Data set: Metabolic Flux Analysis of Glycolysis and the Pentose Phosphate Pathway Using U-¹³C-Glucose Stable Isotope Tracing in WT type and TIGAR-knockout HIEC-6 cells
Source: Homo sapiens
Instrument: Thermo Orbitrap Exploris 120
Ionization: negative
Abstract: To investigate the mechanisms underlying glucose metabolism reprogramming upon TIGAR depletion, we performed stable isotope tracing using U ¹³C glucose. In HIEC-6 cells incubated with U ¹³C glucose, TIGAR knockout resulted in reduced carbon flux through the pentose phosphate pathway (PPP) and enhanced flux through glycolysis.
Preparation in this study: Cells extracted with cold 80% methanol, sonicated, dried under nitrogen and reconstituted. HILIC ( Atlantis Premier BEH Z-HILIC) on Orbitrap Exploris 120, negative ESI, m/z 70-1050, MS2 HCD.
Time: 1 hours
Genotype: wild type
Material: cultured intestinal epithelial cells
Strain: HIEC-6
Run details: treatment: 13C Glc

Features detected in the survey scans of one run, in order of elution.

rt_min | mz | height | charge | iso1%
0.39 | 697.3913 | 3.0e5 | - | -
0.39 | 746.5129 | 2.9e5 | - | -
0.39 | 379.1560 | 2.5e5 | - | -
0.39 | 397.0781 | 2.1e5 | - | -
0.39 | 776.5445 | 2.0e5 | - | -
0.39 | 298.1513 | 1.8e5 | - | -
0.39 | 762.5080 | 1.7e5 | - | -
0.40 | 666.4505 | 1.6e6 | 1 | 38
0.40 | 165.0409 | 6.2e5 | - | -
0.40 | 299.0264 | 5.5e5 | - | -
0.40 | 277.1445 | 3.8e5 | - | -
0.40 | 152.0353 | 3.6e5 | - | -
0.40 | 445.1867 | 3.2e5 | - | -
0.40 | 764.5230 | 3.0e5 | 1 | 58
0.40 | 748.5493 | 2.7e5 | 1 | 53
0.40 | 556.2679 | 2.0e5 | - | -
0.40 | 505.4238 | 2.0e5 | - | -
0.40 | 350.1253 | 2.0e5 | - | -
0.40 | 812.5436 | 2.0e5 | - | -
0.40 | 788.5230 | 1.9e5 | 1 | 72
0.40 | 309.2047 | 7.8e5 | 1 | 29
0.40 | 357.1496 | 7.7e5 | 1 | 32
0.40 | 342.2471 | 7.5e5 | 1 | 25
0.40 | 149.0608 | 4.7e5 | - | -
0.40 | 149.0096 | 4.2e5 | - | -
0.40 | 354.2471 | 3.7e5 | 1 | 31
0.40 | 251.2016 | 3.7e5 | - | -
0.40 | 239.2017 | 3.5e5 | - | -
0.40 | 249.1861 | 3.0e5 | - | -
0.40 | 792.5694 | 2.9e5 | - | -
0.40 | 298.1296 | 2.6e5 | - | -
0.40 | 238.0720 | 1.9e5 | - | -
0.40 | 746.5336 | 1.8e5 | - | -
0.41 | 135.0451 | 9.0e5 | - | -
0.41 | 309.1531 | 5.7e5 | 1 | 20
0.41 | 690.4504 | 5.5e5 | 1 | 46
0.41 | 283.1373 | 5.2e5 | - | -
0.41 | 664.4346 | 4.7e5 | - | -
0.41 | 723.5372 | 3.0e5 | - | -
0.41 | 195.1390 | 1.5e6 | - | -
0.41 | 225.1860 | 5.9e5 | - | -
0.41 | 283.1106 | 5.0e5 | - | -
0.41 | 722.5129 | 3.8e5 | - | -
0.41 | 295.1374 | 3.3e5 | - | -
0.41 | 191.9838 | 2.9e5 | - | -
0.41 | 764.5446 | 2.4e5 | - | -
0.41 | 283.2279 | 2.4e5 | - | -
0.41 | 766.5382 | 2.2e5 | 1 | 47
0.42 | 213.1860 | 1.6e6 | 1 | 16
0.42 | 349.1444 | 2.9e5 | - | -
0.42 | 150.0019 | 2.3e5 | - | -
0.42 | 481.1636 | 2.3e5 | - | -
0.42 | 299.2592 | 1.2e6 | 1 | 19
0.42 | 239.1289 | 1.0e6 | 1 | 21
0.42 | 295.2280 | 5.4e5 | - | -
0.42 | 197.0204 | 3.7e5 | - | -
0.42 | 85.0043 | 3.4e5 | - | -
0.42 | 144.0455 | 3.4e5 | - | -
0.42 | 298.2468 | 3.4e5 | - | -
0.42 | 328.2314 | 3.0e5 | - | -
0.42 | 708.4460 | 3.0e5 | 1 | 45
0.43 | 121.0295 | 5.3e5 | - | -
0.43 | 248.9733 | 4.6e5 | - | -
0.43 | 151.0401 | 3.4e5 | - | -
0.43 | 223.1340 | 3.0e5 | - | -
0.43 | 293.2122 | 2.2e5 | - | -
0.43 | 255.1967 | 2.1e5 | - | -
0.43 | 319.2278 | 2.1e5 | - | -
0.43 | 211.1704 | 1.9e5 | - | -
0.43 | 191.1805 | 1.6e5 | - | -
0.43 | 168.9894 | 1.1e6 | - | -
0.43 | 235.1704 | 4.5e5 | 1 | 21
0.43 | 207.1391 | 3.8e5 | - | -
0.43 | 285.2435 | 2.6e5 | - | -
0.43 | 277.1810 | 2.4e5 | - | -
0.43 | 281.1734 | 2.2e5 | - | -
0.43 | 224.0565 | 1.8e5 | - | -
0.43 | 121.0295 | 1.7e6 | - | -
0.43 | 167.8344 | 2.2e5 | - | -
0.44 | 185.1547 | 1.4e6 | 1 | 12
0.44 | 225.0720 | 2.0e5 | - | -
0.44 | 190.8592 | 1.7e5 | - | -
0.44 | 761.5818 | 4.1e5 | - | -
0.44 | 233.1547 | 2.4e5 | - | -
0.45 | 271.2279 | 1.3e6 | 1 | 18
0.45 | 630.3413 | 6.0e5 | 1 | 33
0.45 | 369.0564 | 5.0e5 | 1 | 18
0.45 | 197.1547 | 3.5e5 | - | -
0.45 | 608.3571 | 2.4e5 | 1 | 35
0.45 | 372.1847 | 2.0e5 | - | -
0.45 | 759.5657 | 4.7e5 | 1 | 47
0.45 | 241.1810 | 2.0e5 | - | -
0.46 | 277.1446 | 4.4e5 | 1 | 17
0.46 | 84.9906 | 4.4e5 | - | -
0.46 | 733.5502 | 2.3e5 | 1 | 49
0.46 | 313.2385 | 2.2e5 | - | -
0.46 | 311.2228 | 2.1e5 | - | -
0.46 | 762.5849 | 2.0e5 | - | -
0.46 | 230.9968 | 1.7e5 | - | -
0.47 | 163.8403 | 5.2e5 | - | -
